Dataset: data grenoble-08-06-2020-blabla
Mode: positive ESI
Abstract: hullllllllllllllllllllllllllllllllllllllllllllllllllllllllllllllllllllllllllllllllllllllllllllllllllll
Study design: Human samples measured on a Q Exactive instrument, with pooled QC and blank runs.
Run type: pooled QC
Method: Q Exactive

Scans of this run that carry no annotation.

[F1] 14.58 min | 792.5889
60.0816:90 71.0737:47 86.0970:441 98.9846:33 104.1073:32 124.9999:264 146.9816:37 184.0733:999 651.5345:33 792.5858:677

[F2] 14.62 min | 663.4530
57.0707:248 147.1167:29 251.0467:54 327.0778:438 383.1401:206 439.2028:459 495.2653:576 551.3289:30 607.3905:101 663.4527:999

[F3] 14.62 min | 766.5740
57.0707:47 60.0816:90 71.0737:66 86.0970:493 95.0860:48 125.0000:265 146.9817:87 184.0733:999 625.5182:54 766.5685:744

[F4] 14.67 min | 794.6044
57.0707:14 60.0816:89 71.0736:45 86.0970:424 98.9846:33 104.1073:30 124.9999:233 146.9818:53 184.0733:999 794.6018:567

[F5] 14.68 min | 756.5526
57.0707:59 60.0816:79 71.0737:57 71.0862:40 86.0970:462 95.0860:33 124.9999:220 146.9817:183 184.0733:999 756.5511:840

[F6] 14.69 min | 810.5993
60.0816:112 71.0737:55 81.0704:19 86.0970:521 98.9846:46 104.1074:28 125.0000:318 146.9817:80 184.0733:999 810.5979:970

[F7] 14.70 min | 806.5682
60.0816:90 71.0737:50 81.0705:23 86.0970:434 98.9844:25 104.1074:25 125.0000:211 146.9817:104 184.0734:999 806.5672:888

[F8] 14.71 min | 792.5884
57.0706:36 60.0816:96 71.0736:45 86.0970:464 98.9846:36 104.1074:36 124.9999:258 146.9817:72 184.0733:999 792.5858:825

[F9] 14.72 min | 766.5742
60.0816:97 71.0737:49 81.0705:39 86.0970:449 98.9845:42 125.0000:277 146.9817:53 184.0733:999 625.5171:64 766.5700:735

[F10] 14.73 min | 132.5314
69.0707:59 86.0970:999 87.1007:71 88.0220:56 89.0025:273 98.0076:279 112.0184:185 117.9601:84

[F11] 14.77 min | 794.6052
60.0816:83 71.0737:52 86.0970:423 98.9847:29 104.1073:35 125.0000:243 146.9817:50 184.0734:999 782.5685:20 794.6032:624

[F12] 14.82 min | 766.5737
60.0816:100 67.0549:41 71.0736:50 81.0705:38 86.0970:434 125.0000:270 146.9818:44 184.0733:999 625.5175:56 766.5699:659

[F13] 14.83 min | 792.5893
57.0707:34 60.0816:91 71.0737:51 86.0970:439 98.9845:37 124.9999:239 146.9816:50 184.0733:999 651.5365:34 792.5861:667

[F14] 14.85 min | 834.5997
56.0504:11 60.0816:84 71.0737:47 86.0970:427 98.9846:36 104.1073:25 125.0000:248 146.9816:26 184.0733:999 834.5982:743

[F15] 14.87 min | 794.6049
60.0816:88 71.0736:49 86.0970:435 98.9846:33 104.1073:39 125.0000:246 146.9818:40 184.0733:999 782.5633:22 794.6030:559

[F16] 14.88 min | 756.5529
57.0706:22 60.0816:81 71.0736:45 86.0970:431 98.9846:37 104.1073:28 125.0000:240 146.9818:49 184.0733:999 756.5513:809

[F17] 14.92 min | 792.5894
60.0816:85 71.0736:43 86.0970:398 98.9847:32 104.1075:27 125.0000:233 146.9818:38 184.0733:999 780.5472:24 792.5871:664

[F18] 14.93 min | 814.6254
60.0815:83 71.0736:37 86.0970:381 87.1002:47 98.9846:32 104.1073:30 124.9999:244 184.0733:999 185.0768:124 186.0775:22

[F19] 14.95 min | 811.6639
56.0503:11 60.0816:85 71.0736:43 86.0970:389 87.1002:36 98.9846:29 104.1074:24 124.9999:247 184.0733:999 185.0768:107

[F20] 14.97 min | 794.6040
56.0503:14 60.0816:107 71.0737:56 86.0970:506 98.9846:42 104.1074:41 125.0000:315 146.9817:26 184.0733:999 794.6037:595

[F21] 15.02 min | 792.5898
57.0707:21 60.0816:84 71.0737:39 86.0970:391 98.9846:31 104.1073:29 125.0000:246 184.0733:999 651.5316:23 792.5868:616

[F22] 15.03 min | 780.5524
60.0816:68 67.0550:40 71.0736:62 81.0705:31 86.0970:432 95.0860:37 125.0000:208 146.9817:170 184.0733:854 780.5512:999

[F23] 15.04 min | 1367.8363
60.0817:68 71.0738:73 86.0970:439 124.9999:221 146.9818:317 184.0733:999 185.0770:70 782.5658:435 783.5695:481 1367.8235:126

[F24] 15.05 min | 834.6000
60.0815:74 71.0736:38 86.0970:368 98.9846:29 104.1075:19 124.9999:218 146.9817:24 184.0733:999 834.5981:594

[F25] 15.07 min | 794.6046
60.0816:79 71.0737:46 86.0970:404 98.9845:33 104.1073:32 124.9999:247 146.9818:38 184.0733:999 782.5651:17 794.6035:589

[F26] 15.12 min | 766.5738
60.0815:95 67.0550:35 71.0736:54 86.0970:494 98.9845:36 124.9999:270 146.9818:35 184.0732:999 625.5153:53 766.5707:796

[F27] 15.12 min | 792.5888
57.0706:25 60.0816:88 71.0736:49 86.0970:450 104.1074:34 125.0000:281 146.9817:46 184.0733:999 780.5479:37 792.5861:613

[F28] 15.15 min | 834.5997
56.0503:12 60.0815:103 71.0736:55 86.0970:447 98.9846:37 104.1073:26 124.9999:281 146.9817:27 184.0733:999 834.5981:647

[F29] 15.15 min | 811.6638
56.0503:15 60.0816:102 71.0736:49 86.0970:430 87.1002:41 98.9846:37 104.1074:31 124.9999:278 184.0733:999 185.0768:97

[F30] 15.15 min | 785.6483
60.0815:86 71.0736:42 86.0970:350 87.1002:41 98.9845:28 104.1074:28 124.9999:235 184.0732:999 185.0768:121 186.0775:17

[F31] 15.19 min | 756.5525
57.0706:19 60.0815:76 71.0736:35 86.0969:400 98.9846:32 104.1072:22 124.9998:235 146.9815:55 184.0732:999 756.5513:672

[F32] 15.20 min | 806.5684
56.0503:10 60.0815:87 71.0736:47 86.0970:428 98.9845:31 104.1073:26 124.9999:235 146.9818:36 184.0732:999 806.5672:774

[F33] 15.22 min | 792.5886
57.0707:36 60.0815:82 71.0736:51 86.0970:434 98.9846:32 124.9999:229 146.9816:78 184.0732:999 780.5496:46 792.5865:620

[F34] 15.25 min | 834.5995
56.0503:14 60.0816:102 71.0736:59 86.0970:481 98.9845:39 104.1074:25 125.0000:286 146.9817:42 184.0734:999 834.5982:794

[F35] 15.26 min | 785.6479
60.0816:84 71.0736:40 86.0970:385 87.1003:47 98.9846:37 104.1074:28 125.0000:259 184.0733:999 185.0768:118 186.0776:17

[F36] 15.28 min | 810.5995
60.0815:95 71.0736:47 86.0970:430 98.9846:39 104.1073:30 124.9999:265 146.9816:33 184.0733:999 185.0767:13 810.5981:685

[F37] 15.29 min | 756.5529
57.0707:37 60.0815:77 71.0737:54 86.0970:465 95.0859:24 98.9845:34 124.9999:263 146.9817:101 184.0732:999 756.5510:778

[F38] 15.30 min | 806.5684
60.0815:88 71.0736:48 86.0970:411 95.0859:17 98.9845:31 104.1074:23 124.9999:249 146.9817:72 184.0732:999 806.5668:892

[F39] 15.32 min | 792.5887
57.0706:56 60.0815:93 71.0736:65 86.0970:567 124.9999:272 146.9816:178 184.0733:999 780.5504:149 781.5542:45 792.5854:701

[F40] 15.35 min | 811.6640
60.0816:99 71.0737:50 86.0970:444 87.1003:42 98.9845:35 104.1074:29 125.0000:264 146.9814:28 184.0733:999 185.0768:98

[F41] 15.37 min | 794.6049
57.0707:46 60.0816:88 71.0737:76 86.0970:556 125.0000:250 146.9817:192 184.0733:999 780.5503:56 782.5657:71 794.6012:550

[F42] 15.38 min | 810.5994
60.0816:91 71.0737:52 81.0705:14 86.0970:428 98.9845:39 104.1074:25 125.0000:251 146.9818:87 184.0733:999 810.5977:741

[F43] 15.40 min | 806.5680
60.0816:86 67.0550:28 71.0737:66 81.0705:24 86.0970:455 98.9845:31 125.0000:222 146.9818:144 184.0733:974 806.5667:999

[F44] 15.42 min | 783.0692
57.0707:30 60.0816:90 71.0737:58 86.0970:492 95.0860:34 98.9846:34 125.0000:257 146.9817:160 184.0733:999 185.0767:33

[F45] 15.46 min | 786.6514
60.0816:86 71.0737:43 86.0970:385 98.9846:31 104.1074:26 125.0000:242 184.0733:999 185.0765:22

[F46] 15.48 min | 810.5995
60.0816:84 71.0736:49 86.0970:417 98.9847:29 104.1074:25 125.0000:244 146.9816:42 184.0733:999 185.0767:12 810.5984:726

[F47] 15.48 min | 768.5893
57.0707:79 60.0815:84 71.0736:59 86.0970:430 95.0859:49 124.9999:245 146.9816:51 184.0732:999 627.5334:126 768.5818:813

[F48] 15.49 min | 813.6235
60.0816:86 71.0736:39 86.0970:397 98.9845:32 104.1073:32 125.0000:265 184.0733:999 185.0767:30

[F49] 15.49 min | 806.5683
56.0502:14 60.0816:108 71.0737:51 86.0970:471 98.9846:38 104.1072:21 124.9999:277 146.9816:62 184.0733:999 806.5670:699

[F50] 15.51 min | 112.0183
51.0729:38 83.0862:55 88.0047:155 89.0025:999 97.0099:159 98.0078:998 100.0120:128 101.0111:40 107.0129:95 112.0182:146

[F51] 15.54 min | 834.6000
56.0502:11 60.0816:96 71.0736:50 86.0970:450 98.9847:38 104.1075:28 125.0000:267 146.9817:32 184.0733:999 834.5984:695

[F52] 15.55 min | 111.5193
78.9995:65 88.0048:999 89.0024:400 97.0100:759 98.0078:250 100.0114:69 106.0151:49

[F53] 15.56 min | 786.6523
60.0816:86 71.0736:37 86.0970:388 98.9846:31 104.1074:32 125.0000:234 184.0733:999 185.0768:26

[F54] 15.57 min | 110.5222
71.9583:28 78.9994:86 87.0046:675 88.0048:999 96.0098:95 97.0100:717 106.0152:80

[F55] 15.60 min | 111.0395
77.9993:40 78.9996:56 87.0044:161 88.0048:999 97.0100:830 99.0134:59 100.0115:76 106.0151:81

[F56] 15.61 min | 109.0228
71.9408:33 74.9982:48 77.0017:91 77.9993:45 86.0070:999 87.0046:434 95.0121:125 96.0098:52 98.0138:161 109.0225:52

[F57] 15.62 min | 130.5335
67.9356:268 76.0022:87 85.0074:999 94.0126:206 97.0084:179 97.0156:335 108.0232:646 118.9433:77 126.9719:183 128.9511:87

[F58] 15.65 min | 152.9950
70.9425:190 70.9585:173 88.0048:267 89.0025:999 97.0100:184 98.0077:774 100.0147:259 111.9686:228 112.0182:728 117.9597:223

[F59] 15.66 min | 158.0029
55.9352:114 78.9977:171 97.0081:437 106.9923:331 112.1124:84 120.0238:57 125.0027:999 128.9508:57 130.0080:73 148.0185:167

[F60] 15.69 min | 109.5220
68.9942:10 72.9378:20 77.9993:88 86.0069:59 87.0046:999 96.0098:134

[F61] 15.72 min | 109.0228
70.9424:20 74.9982:27 77.0016:99 77.9993:58 86.0069:999 87.0046:495 95.0121:125 96.0098:76 98.0137:50 109.0227:25

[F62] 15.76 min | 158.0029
55.9352:147 78.9977:152 97.0080:386 106.9923:305 112.1123:101 125.0027:999 128.9508:81 146.9613:90 148.0183:118 153.9559:54

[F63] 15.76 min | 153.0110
70.9425:457 70.9586:570 89.0025:999 98.0077:760 100.0147:251 111.9687:538 111.9847:236 112.0183:564 117.9598:202 129.9791:326

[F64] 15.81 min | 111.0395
77.9993:33 78.9996:44 87.0046:413 88.0048:999 89.0023:38 96.0098:76 97.0100:742 99.0140:111 100.0115:20 106.0149:44

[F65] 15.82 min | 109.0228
70.9425:25 74.9983:32 77.0017:70 77.9994:59 86.0070:999 87.0046:621 95.0122:118 96.0098:75 98.0138:47 109.0226:32

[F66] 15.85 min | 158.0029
55.9352:153 78.9977:163 97.0081:421 106.9923:327 112.1124:91 125.0027:999 128.9508:92 146.9614:86 148.0184:97 153.9559:53

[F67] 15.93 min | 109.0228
67.0550:36 70.9427:19 74.9982:42 77.0017:70 77.9994:45 86.0070:999 87.0046:543 95.0122:113 96.0098:84 98.0139:49

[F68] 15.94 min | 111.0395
77.9994:31 78.9996:39 87.0046:316 88.0048:999 89.0025:36 96.0097:56 97.0100:760 98.0077:24 99.0138:60 106.0153:57

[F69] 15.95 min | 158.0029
55.9352:195 78.9977:121 97.0081:350 106.9923:263 125.0027:999 128.9509:134 135.9454:61 146.9613:125 148.0184:62 153.9560:70

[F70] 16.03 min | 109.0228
67.0550:45 70.9424:18 74.9982:20 77.0017:87 77.9992:39 86.0070:999 87.0046:547 95.0122:135 96.0098:73 98.0137:39

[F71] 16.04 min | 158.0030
55.9352:203 72.9378:56 78.9977:148 97.0081:386 106.9923:287 125.0027:999 128.9509:129 135.9455:64 146.9613:136 153.9559:76

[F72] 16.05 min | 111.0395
77.9995:27 78.9996:36 87.0046:366 88.0048:999 89.0023:37 96.0098:46 97.0100:798 98.0076:23 99.0141:37 106.0152:58

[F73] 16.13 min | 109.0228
67.0550:38 70.9424:21 74.9982:21 77.0017:72 77.9993:53 86.0070:999 87.0046:596 95.0122:119 96.0098:79 98.0141:24

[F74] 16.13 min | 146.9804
58.0659:30 64.9280:249 72.0814:111 91.0549:22 105.9543:51 116.0712:17 119.0692:21 123.9645:999 146.9802:62

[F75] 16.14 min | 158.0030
55.9352:216 72.9378:54 78.9976:134 97.0081:410 106.9923:302 125.0027:999 128.9508:121 135.9454:66 146.9613:126 153.9559:75

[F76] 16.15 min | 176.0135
55.9352:139 97.0081:293 106.9923:316 125.0027:999 128.9509:178 146.9613:175 148.0185:95 153.9560:82 158.0029:205 176.0134:218

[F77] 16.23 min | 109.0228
67.0549:47 70.9423:22 74.9982:16 77.0016:66 77.9994:54 81.0704:18 86.0069:999 87.0046:565 95.0121:142 96.0097:80

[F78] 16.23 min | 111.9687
70.9425:183 70.9587:34 77.0134:21 79.9972:32 88.0048:139 88.9528:65 89.0025:999 97.0100:92 98.0077:844 107.0129:72

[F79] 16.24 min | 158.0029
55.9352:234 72.9378:64 78.9976:139 97.0080:417 106.9922:302 125.0026:999 128.9508:140 135.9452:65 146.9613:132 153.9558:87

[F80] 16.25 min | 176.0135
55.9352:188 97.0081:298 106.9923:284 125.0027:999 128.9508:196 135.9453:100 146.9612:219 153.9557:89 158.0028:189 176.0133:206

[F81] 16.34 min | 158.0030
55.9352:244 72.9378:67 78.9976:150 97.0080:418 106.9923:292 125.0026:999 128.9508:133 135.9453:69 146.9613:127 153.9558:79

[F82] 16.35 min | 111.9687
70.9425:243 79.9969:31 84.0812:20 88.0048:135 88.9529:81 89.0025:999 97.0100:91 98.0077:877 107.0128:70 111.9687:34

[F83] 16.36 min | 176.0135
55.9352:171 97.0081:289 106.9923:312 125.0026:999 128.9508:233 135.9452:94 146.9613:261 153.9558:120 158.0029:195 176.0133:216

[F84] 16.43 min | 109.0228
67.0550:78 72.9379:16 77.0017:73 77.9993:43 81.0704:24 86.0070:999 87.0046:601 88.9529:15 95.0122:132 96.0097:81

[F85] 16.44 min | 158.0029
55.9352:228 72.9378:64 78.9977:144 97.0081:387 106.9923:296 125.0027:999 128.9509:123 135.9454:67 146.9613:123 153.9559:73

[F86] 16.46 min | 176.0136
55.9352:141 97.0081:277 106.9923:286 125.0027:999 128.9508:190 135.9454:82 146.9613:208 153.9557:100 158.0028:169 176.0134:197

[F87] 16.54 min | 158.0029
55.9352:211 78.9976:138 97.0080:384 106.9922:295 111.9686:60 125.0026:999 128.9508:122 135.9452:64 146.9612:116 153.9559:67

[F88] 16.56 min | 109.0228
67.0549:124 70.9425:22 77.0016:67 77.9994:41 81.0341:24 81.0704:44 86.0069:999 87.0046:529 95.0121:152 96.0097:73

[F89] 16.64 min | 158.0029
55.9352:192 78.9976:138 97.0080:403 106.9922:276 111.9686:63 125.0026:999 128.9508:109 135.9453:72 146.9613:116 153.9557:77

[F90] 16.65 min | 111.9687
70.9425:262 79.9973:31 84.0813:30 88.0048:137 88.9529:130 89.0025:999 97.0100:116 98.0077:908 107.0127:67 111.9686:36

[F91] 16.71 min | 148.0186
59.0148:275 97.0081:668 120.0237:354 138.0341:675 148.0185:999

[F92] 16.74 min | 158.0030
55.9352:172 72.9378:55 78.9977:132 97.0080:378 106.9923:298 111.9686:63 125.0027:999 128.9508:100 146.9613:109 153.9558:79

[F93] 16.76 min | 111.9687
68.0501:30 70.9425:297 84.0814:42 88.0048:113 88.9529:128 89.0025:999 97.0100:94 98.0077:861 107.0128:64 111.9687:36

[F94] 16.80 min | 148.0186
92.0499:460 97.0079:714 110.9759:318 120.0444:333 130.0863:326 138.0341:820 148.0184:999

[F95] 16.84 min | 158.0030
55.9352:196 78.9976:135 97.0081:431 106.9923:293 111.9686:73 125.0027:999 128.9509:119 135.9453:63 146.9613:129 153.9558:71

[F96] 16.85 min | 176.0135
55.9352:169 97.0081:283 106.9922:306 125.0027:999 128.9508:200 135.9454:96 146.9613:240 153.9559:108 158.0028:214 176.0133:203

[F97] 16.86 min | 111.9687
68.0501:33 70.9425:305 84.0814:45 88.0048:123 88.9530:124 89.0025:999 97.0100:106 98.0077:951 107.0128:60 111.9685:40

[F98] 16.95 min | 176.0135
55.9352:166 97.0081:274 106.9923:298 125.0027:999 128.9508:189 135.9452:103 146.9613:237 153.9558:107 158.0029:209 176.0133:185

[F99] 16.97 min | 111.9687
70.9425:329 84.0814:59 88.0047:131 88.9528:156 89.0025:999 97.0100:94 98.0077:937 106.9633:45 107.0129:67 111.9687:48

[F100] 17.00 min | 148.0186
62.9042:373 97.0083:953 130.0867:337 136.0047:285 138.8283:300 148.0186:999
